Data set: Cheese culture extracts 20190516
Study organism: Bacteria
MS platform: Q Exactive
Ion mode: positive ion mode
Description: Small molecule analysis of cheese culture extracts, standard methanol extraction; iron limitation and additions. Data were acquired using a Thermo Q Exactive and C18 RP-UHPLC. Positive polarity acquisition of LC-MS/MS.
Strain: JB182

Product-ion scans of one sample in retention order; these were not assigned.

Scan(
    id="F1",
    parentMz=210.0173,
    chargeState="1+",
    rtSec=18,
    mass=[77.969,117.988,146.019,148.073,150.053,210.017],
    relInt=[346,1710,10000,408,626,1744]
)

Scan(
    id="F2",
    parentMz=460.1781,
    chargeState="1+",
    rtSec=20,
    mass=[62.982,80.948,133.035,134.019,156.039,173.067,176.066,177.070,194.023,199.045,217.056,222.085,227.040,244.068,270.083,283.114,301.125,327.104,327.142,398.141,416.152,460.178],
    relInt=[229,284,484,301,215,390,582,303,660,506,2896,246,252,431,997,264,1105,507,280,913,10000,3530]
)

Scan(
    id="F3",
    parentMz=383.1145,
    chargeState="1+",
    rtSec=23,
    mass=[80.948,82.945,161.019,162.022,162.050,172.035,176.066,177.069,315.129,323.126,341.137],
    relInt=[308,2115,477,360,4688,761,10000,1445,753,274,1119]
)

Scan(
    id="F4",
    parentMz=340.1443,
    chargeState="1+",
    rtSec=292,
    mass=[56.966,160.028,228.128,246.138,254.145,264.150,272.154,278.143,296.154,314.164,319.170,332.174,337.181,340.145],
    relInt=[461,541,541,1254,250,213,1034,1207,10000,3860,1276,403,464,278]
)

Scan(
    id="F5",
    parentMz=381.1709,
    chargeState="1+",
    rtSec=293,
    mass=[56.965,105.034,160.029,228.127,230.057,246.137,272.153,278.142,296.154,314.164,319.170,331.040,332.175,337.179,340.144,351.025,358.156],
    relInt=[349,885,586,336,594,533,840,1245,10000,3972,1205,326,309,354,666,229,742]
)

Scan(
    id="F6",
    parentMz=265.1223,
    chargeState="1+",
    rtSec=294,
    mass=[56.965,183.068,201.080,219.091,237.101,242.107,260.117],
    relInt=[705,222,821,8887,10000,1550,903]
)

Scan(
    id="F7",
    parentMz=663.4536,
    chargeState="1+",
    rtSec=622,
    mass=[57.070,70.048,97.005,112.126,176.817,327.079,383.143,439.204,465.558,495.267,551.329,607.392],
    relInt=[4753,677,757,663,737,4563,5967,7930,828,10000,6045,1963]
)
